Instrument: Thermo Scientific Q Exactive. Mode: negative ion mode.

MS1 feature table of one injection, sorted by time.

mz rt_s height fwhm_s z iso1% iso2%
430.223 549 6.3e4 7 - - -
274.097 549 5.7e4 14 - - -
294.094 550 9.9e4 15 - - -
92.975 550 8.8e4 31 - - -
307.047 550 8.3e4 14 - - -
74.962 550 7.2e4 11 - - -
190.108 550 5.0e4 14 - - -
165.056 550 4.9e4 13 - - -
131.138 552 2.4e5 10 - - -
130.066 552 2.1e5 6 - - -
284.268 552 1.8e5 60 - - -
129.993 552 6.7e4 14 - - -
130.113 552 6.6e4 14 - - -
165.041 552 5.9e4 21 - - -
126.031 552 5.5e4 11 - - -
334.086 552 4.9e4 8 - - -
130.117 552 4.6e4 11 - - -
130.071 553 3.6e5 7 - - -
113.061 553 1.7e5 11 - - -
130.111 553 1.2e5 13 - - -
294.010 553 6.0e4 14 - - -
342.016 553 5.8e4 17 - - -
215.129 553 5.8e4 21 - - -
215.015 553 3.9e4 13 - - -
332.145 555 3.5e5 32 1 13 -
221.093 555 8.6e4 11 - - -
151.061 555 7.3e4 13 - - -
243.062 555 6.9e4 13 - - -
155.071 555 6.1e4 15 - - -
297.153 555 5.3e4 38 - - -
165.078 555 4.2e4 11 - - -
112.052 556 3.2e5 31 - - -
288.155 556 4.3e4 25 - - -
250.111 556 4.1e4 15 - - -
181.054 556 3.9e4 18 - - -
94.951 556 3.8e4 38 - - -
118.969 559 6.2e4 55 - - -
87.020 559 6.1e4 49 - - -
121.944 559 5.3e4 20 - - -
213.015 559 4.9e4 17 - - -
165.019 560 6.8e4 16 - - -
228.205 560 3.9e4 14 - - -
222.937 563 5.0e4 24 - - -
107.036 563 4.4e4 16 - - -
132.056 563 4.2e4 10 - - -
92.025 563 3.8e4 10 - - -
162.960 566 2.4e5 21 - - -
157.098 566 2.1e5 13 - - -
123.989 566 8.1e4 21 - - -
142.996 566 5.4e4 30 - - -
207.945 566 4.0e4 16 - - -
181.009 567 3.3e5 79 - - -
134.895 567 2.8e5 17 - - -
204.971 567 2.3e5 21 - - -
228.932 567 1.6e5 18 - - -
188.939 567 1.3e5 24 - - -
270.942 567 9.9e4 18 - - -
186.103 567 6.8e4 24 - - -
246.898 567 5.5e4 18 - - -
294.904 567 5.3e4 16 - - -
280.957 567 4.4e4 11 - - -
156.965 567 4.4e4 30 - - -
204.913 567 4.4e4 21 - - -
310.935 567 4.3e4 16 - - -
240.964 567 4.1e4 17 - - -
328.984 567 3.7e4 20 - - -
141.070 569 1.5e5 16 - - -
180.926 569 8.7e4 21 - - -
286.974 569 7.0e4 24 - - -
213.013 569 4.1e4 17 - - -
94.005 570 7.7e4 20 - - -
219.077 572 1.0e5 21 - - -
176.984 572 6.8e4 11 - - -
158.939 572 6.6e4 21 - - -
150.017 572 5.7e4 18 - - -
168.030 572 4.2e4 28 - - -
131.139 573 2.6e5 6 - - -
145.051 573 7.5e4 13 - - -
111.045 573 4.2e4 24 - - -
160.935 573 4.1e4 7 - - -
131.138 574 2.1e5 8 - - -
318.055 574 9.2e4 14 - - -
250.112 574 6.9e4 15 - - -
389.128 574 5.9e4 7 - - -
312.038 574 5.4e4 17 - - -
239.060 574 5.2e4 20 - - -
421.226 574 4.2e4 11 - - -
188.046 576 2.4e5 17 - - -
252.083 576 2.2e5 14 - - -
265.075 576 1.8e5 56 - - -
134.866 576 1.4e5 22 - - -
241.217 576 1.4e5 179 - - -
293.176 576 1.4e5 20 1 18 -
294.094 576 1.1e5 15 - - -
151.061 576 7.4e4 35 - - -
248.057 576 5.0e4 7 - - -
126.031 576 5.0e4 11 - - -
271.228 576 4.5e4 31 - - -
214.070 577 2.8e5 13 - - -
122.033 577 2.3e5 266 - - -
359.150 577 1.5e5 11 - - -
269.249 577 1.1e5 20 - - -
138.988 577 9.9e4 17 - - -
323.156 577 8.9e4 11 - - -
190.043 577 8.2e4 17 - - -
183.102 577 8.1e4 196 - - -
339.200 577 7.4e4 15 - - -
185.118 577 7.1e4 69 - - -
126.020 577 6.7e4 18 - - -
365.167 577 6.6e4 8 - - -
299.138 577 6.3e4 14 - - -
89.926 577 6.2e4 8 - - -
115.921 577 6.1e4 10 - - -
342.016 577 5.7e4 13 - - -
121.944 577 5.6e4 8 - - -
399.142 577 5.2e4 7 - - -
179.038 579 4.2e5 180 - - -
272.099 579 3.4e5 21 1 6 14
204.055 579 1.8e5 17 - - -
228.064 579 1.8e5 14 - - -
317.102 579 1.8e5 13 - - -
215.065 579 1.8e5 22 - - -
268.122 579 1.6e5 13 - - -
246.028 579 1.6e5 15 - - -
448.196 579 1.3e5 10 - - -
136.863 579 1.1e5 10 - - -
319.097 579 6.6e4 10 - - -
192.105 579 5.3e4 8 - - -
450.192 579 4.9e4 8 - - -
418.326 579 4.5e4 14 - - -
294.010 579 4.3e4 10 - - -
126.056 579 3.9e4 22 - - -
227.202 580 2.5e5 187 - - -
246.066 580 2.4e5 20 - - -
343.172 580 1.5e5 10 - - -
276.044 580 1.3e5 17 - - -
317.139 580 1.1e5 13 - - -
120.016 580 1.1e5 18 - - -
180.926 580 8.7e4 23 - - -
174.056 580 7.1e4 17 - - -
282.252 580 6.8e4 7 - - -
235.072 580 6.7e4 21 - - -
211.134 580 6.2e4 8 - - -
114.936 580 5.9e4 14 - - -
310.042 580 5.5e4 13 - - -
307.047 580 5.4e4 14 - - -
145.087 580 5.2e4 38 - - -
273.100 580 5.0e4 14 - - -
459.126 580 5.0e4 7 - - -
242.221 580 4.8e4 6 - - -
136.016 580 4.2e4 30 - - -
121.072 580 4.0e4 51 - - -
131.043 581 3.3e5 17 - - -
130.056 581 6.7e4 10 - - -
130.119 581 6.2e4 14 - - -
297.244 581 5.6e4 27 - - -
136.991 581 5.5e4 52 - - -
248.024 583 6.2e4 15 - - -
96.009 583 5.4e4 18 - - -
108.029 583 5.4e4 4 - - -
147.946 583 4.9e4 27 - - -
234.088 583 4.6e4 25 - - -
441.153 583 3.9e4 11 - - -
310.935 583 3.7e4 31 - - -
128.072 584 1.2e5 53 - - -
279.233 584 6.7e4 35 - - -
370.080 584 5.0e4 14 - - -
165.056 584 4.0e4 40 - - -
175.984 586 8.9e4 31 - - -
160.935 586 4.2e4 10 - - -
335.999 586 3.8e4 14 - - -
213.015 587 4.3e4 26 - - -
158.939 588 5.5e4 16 - - -
146.046 588 5.3e4 18 - - -
246.981 590 1.3e5 72 - - -
149.024 590 3.7e4 100 - - -
112.052 591 3.1e5 44 - - -
141.070 591 1.7e5 14 - - -
133.050 591 1.5e5 30 - - -
301.121 591 9.6e4 11 - - -
101.981 591 6.2e4 47 - - -
112.986 593 2.5e5 111 - - -
143.021 593 1.2e5 180 - - -
148.952 593 5.2e4 103 - - -
158.989 593 4.2e4 31 - - -
103.004 593 4.0e4 42 - - -
206.002 594 1.2e5 21 - - -
294.001 594 6.2e4 19 - - -
147.986 596 2.2e5 14 - - -
270.039 596 6.3e4 19 - - -
244.032 596 4.9e4 20 - - -
319.077 597 1.5e5 17 - - -
188.036 597 1.4e5 23 - - -
100.040 597 1.1e5 24 - - -
306.033 597 9.1e4 17 - - -
105.989 598 3.8e5 136 - - -
324.006 598 1.5e5 19 - - -
149.043 598 1.4e5 24 - - -
141.071 598 1.3e5 9 - - -
222.012 598 8.4e4 23 - - -
